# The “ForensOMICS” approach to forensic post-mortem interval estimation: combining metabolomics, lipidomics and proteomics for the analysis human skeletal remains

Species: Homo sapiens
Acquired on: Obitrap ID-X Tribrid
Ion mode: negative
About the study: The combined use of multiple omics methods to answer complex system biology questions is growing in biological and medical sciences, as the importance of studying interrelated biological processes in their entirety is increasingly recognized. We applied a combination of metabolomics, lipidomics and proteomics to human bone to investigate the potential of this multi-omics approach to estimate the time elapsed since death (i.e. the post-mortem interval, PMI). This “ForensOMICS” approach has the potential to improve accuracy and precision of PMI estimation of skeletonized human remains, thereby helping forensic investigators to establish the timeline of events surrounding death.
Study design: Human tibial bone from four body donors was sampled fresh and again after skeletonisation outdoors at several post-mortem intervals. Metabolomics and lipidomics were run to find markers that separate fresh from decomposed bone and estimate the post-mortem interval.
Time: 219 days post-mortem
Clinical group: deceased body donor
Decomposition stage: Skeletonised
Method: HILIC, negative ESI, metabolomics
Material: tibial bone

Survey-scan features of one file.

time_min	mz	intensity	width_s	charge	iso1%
6.66	629.509	3.6e4	7	1	45
6.67	602.489	5.6e4	7	-	-
6.68	612.518	8.8e4	8	1	42
6.69	781.558	5.3e4	9	1	52
6.69	829.668	3.2e4	4	1	44
6.70	892.451	3.2e4	6	-	-
6.71	756.476	1.4e5	5	1	41
6.71	481.461	1.4e5	6	1	36
6.71	493.460	1.3e5	6	1	33
6.71	786.570	1.2e5	6	1	49
6.71	803.560	7.9e4	6	1	29
6.71	702.505	6.3e4	5	1	31
6.71	824.463	5.4e4	6	1	48
6.71	367.356	4.8e4	5	-	-
6.71	813.716	2.8e4	5	-	-
6.72	820.512	7.9e4	5	1	53
6.72	572.490	2.9e4	6	-	-
6.73	723.524	3.8e4	6	1	66
6.73	683.543	2.7e4	7	1	50
6.73	850.477	3.7e4	6	1	55
6.73	699.506	3.4e4	6	-	-
6.74	679.560	1.2e5	6	1	51
6.74	782.492	1.1e5	6	1	45
6.74	598.504	6.0e4	6	-	-
6.74	695.501	5.4e4	6	-	-
6.74	918.466	3.6e4	5	-	-
6.75	741.601	5.0e4	14	1	70
6.76	581.524	8.9e4	6	1	38
6.77	613.477	9.6e4	5	1	28
6.77	495.476	8.6e4	7	1	25
6.77	962.692	6.1e4	5	1	50
6.77	841.526	5.1e4	5	-	-
6.77	900.729	3.7e4	10	-	-
6.77	664.475	3.5e4	5	-	-
6.77	615.492	3.1e4	7	-	-
6.77	550.481	3.1e4	5	-	-
6.77	909.513	2.8e4	6	-	-
6.78	773.539	1.6e5	5	1	28
6.78	761.531	9.6e4	4	1	49
6.78	622.464	8.9e4	5	1	41
6.78	593.489	8.2e4	6	1	31
6.78	828.572	5.5e4	7	1	53
6.78	710.464	4.7e4	5	1	61
6.78	708.612	3.2e4	5	-	-
6.78	728.520	3.1e4	6	-	-
6.79	668.506	7.7e4	7	1	50
6.79	677.488	5.8e4	6	-	-
6.79	730.491	5.5e4	5	1	58
6.79	546.464	4.4e4	4	1	47
6.79	652.474	3.8e4	6	-	-
6.79	639.529	3.3e4	7	-	-
6.79	609.485	3.1e4	6	-	-
6.79	920.596	3.0e4	8	-	-
6.79	538.482	2.8e4	5	-	-
6.80	787.546	1.4e5	6	1	46
6.80	556.489	1.2e5	7	1	32
6.80	633.503	8.8e4	6	1	34
6.80	601.477	8.5e4	6	-	-
6.80	684.500	5.0e4	6	1	61
6.80	812.547	4.8e4	6	1	67
6.80	573.481	3.3e4	3	-	-
6.80	655.524	2.8e4	9	-	-
6.81	734.531	6.8e4	6	1	63
6.81	570.507	4.6e4	6	-	-
6.81	521.491	4.2e4	6	-	-
6.81	698.464	3.5e4	5	-	-
6.82	817.565	8.9e4	7	1	50
6.82	674.481	4.7e4	11	-	-
6.82	885.552	4.4e4	6	-	-
6.83	718.551	3.0e4	5	1	42
6.83	793.603	2.7e4	8	-	-
6.84	646.479	1.1e5	6	1	35
6.84	807.620	8.7e4	8	1	47
6.84	797.590	5.1e4	7	1	52
6.84	701.605	3.7e4	8	1	39
6.85	927.577	9.0e4	6	1	46
6.85	673.478	8.9e4	15	-	-
6.85	1073.580	7.3e4	6	1	73
6.85	1141.566	4.9e4	3	-	-
6.85	790.557	3.8e4	8	1	40
6.87	694.469	1.1e5	5	1	50
6.87	863.562	4.2e4	8	1	50
6.87	607.324	3.3e4	32	-	-
6.87	517.298	8.5e4	35	-	-
6.87	573.464	4.8e4	3	-	-
6.87	648.480	4.7e4	4	1	31
6.87	759.516	4.2e4	11	-	-
6.87	673.526	2.8e4	6	-	-
6.89	607.539	1.5e5	6	1	42
6.89	597.511	6.4e4	8	1	46
6.90	721.516	9.7e4	5	1	50
6.90	699.590	4.9e4	24	-	-
6.90	661.526	4.1e4	5	-	-
6.90	675.483	3.4e4	9	-	-
6.91	563.429	6.4e4	5	1	24
6.91	643.471	3.4e4	6	-	-
6.91	790.402	2.8e4	5	-	-
6.92	770.575	5.1e4	8	1	40
6.92	621.471	3.5e4	5	1	55
6.92	840.470	3.4e4	14	-	-
6.92	1135.714	3.2e4	6	1	79
6.92	697.574	3.0e4	11	-	-
6.93	456.250	3.1e4	130	-	-
6.94	592.488	8.1e4	6	-	-
6.94	724.809	2.8e4	20	-	-
6.95	727.537	5.6e4	4	1	54
6.95	1064.260	2.8e4	6	1	89
6.96	1140.226	1.1e5	5	1	90
6.96	1139.226	9.1e4	4	-	-
6.96	1093.235	8.2e4	5	1	100
6.96	798.571	5.5e4	5	1	56
6.96	740.521	3.9e4	7	1	56
6.96	1066.259	3.6e4	4	-	-
6.97	608.443	8.7e4	6	1	36
6.97	829.566	8.3e4	6	1	44
6.97	591.493	8.0e4	6	-	-
6.97	635.462	7.0e4	6	1	35
6.97	633.341	5.7e4	85	-	-
6.97	897.553	4.2e4	5	-	-
6.98	1109.699	4.9e4	6	1	76
6.98	717.537	4.0e4	6	1	57
6.99	648.494	1.1e5	6	1	34
6.99	573.439	2.8e4	5	-	-
7.00	675.565	7.5e4	5	1	52
7.00	561.345	3.8e4	24	-	-
7.00	493.460	3.3e4	5	-	-
7.00	377.299	2.9e4	17	-	-
7.01	754.581	5.8e4	5	1	45
7.01	749.532	3.7e4	7	-	-
7.01	561.486	3.3e4	6	-	-
7.01	669.544	3.0e4	4	-	-
7.01	512.430	2.8e4	4	-	-
7.02	919.548	1.5e5	5	1	51
7.02	833.634	1.2e5	6	1	56
7.02	507.476	9.6e4	13	1	44
7.02	987.535	7.2e4	5	1	59
7.02	823.607	7.1e4	6	1	52
7.02	922.598	4.2e4	5	1	48
7.02	790.557	3.2e4	5	-	-
7.03	728.625	6.2e4	12	-	-
7.03	1055.523	4.2e4	6	-	-
7.03	699.497	3.3e4	5	-	-
7.03	947.611	3.1e4	5	1	82
7.04	690.494	7.0e4	6	1	52
7.04	535.383	5.2e4	78	-	-
7.04	770.492	5.1e4	6	1	46
7.04	687.542	5.0e4	6	-	-
7.04	988.707	3.0e4	2	-	-
7.04	1175.784	2.8e4	6	-	-
7.06	693.576	1.6e5	5	1	58
7.06	951.621	3.3e4	5	-	-
7.07	602.489	1.4e5	8	1	39
7.07	775.546	1.1e5	7	1	50
7.07	731.329	4.4e4	8	1	46
7.07	681.506	4.2e4	12	-	-
7.07	1027.629	3.9e4	6	-	-
7.08	635.502	1.3e5	6	1	59
7.08	710.521	1.2e5	6	1	55
7.08	726.384	1.2e5	84	-	-
7.08	747.531	8.3e4	7	1	65
7.08	773.376	7.7e4	23	-	-
7.08	562.518	7.2e4	7	1	40
7.08	629.508	7.0e4	8	1	41
7.08	684.337	6.4e4	44	-	-
7.08	586.503	5.5e4	4	-	-
7.08	452.311	5.1e4	11	-	-
7.08	726.495	3.9e4	6	-	-
7.08	1174.781	3.7e4	7	-	-
7.08	680.505	3.6e4	7	-	-
7.08	809.589	3.6e4	3	-	-
7.08	834.527	3.5e4	5	1	77
7.08	612.298	3.1e4	19	-	-
7.08	727.499	3.1e4	6	-	-
7.09	627.493	8.5e4	5	1	47
7.09	761.564	4.6e4	3	1	55
7.09	724.480	3.8e4	5	1	75
7.09	469.127	3.6e4	8	-	-
7.09	698.497	3.0e4	6	-	-
7.09	774.572	2.9e4	5	-	-
7.10	455.248	1.0e5	205	-	-
7.10	519.388	6.7e4	11	-	-
7.10	819.618	6.0e4	5	1	55
7.10	660.539	4.9e4	7	-	-
7.10	596.479	4.3e4	5	-	-
7.10	896.619	4.0e4	5	-	-
7.10	678.490	3.9e4	6	1	68
7.10	671.476	3.7e4	5	-	-
7.10	690.390	3.6e4	12	-	-
7.10	625.525	3.1e4	5	-	-
7.10	491.248	2.7e4	36	-	-
7.11	533.492	6.1e4	9	1	44
7.11	558.463	5.5e4	6	-	-
7.11	569.496	4.7e4	5	-	-
7.11	651.551	4.1e4	16	-	-
7.11	772.592	3.2e4	6	-	-
7.11	577.387	3.2e4	4	-	-
7.11	701.488	3.2e4	5	-	-
7.11	645.383	3.1e4	5	-	-
7.11	498.913	3.1e4	25	-	-
7.11	608.345	2.9e4	6	-	-
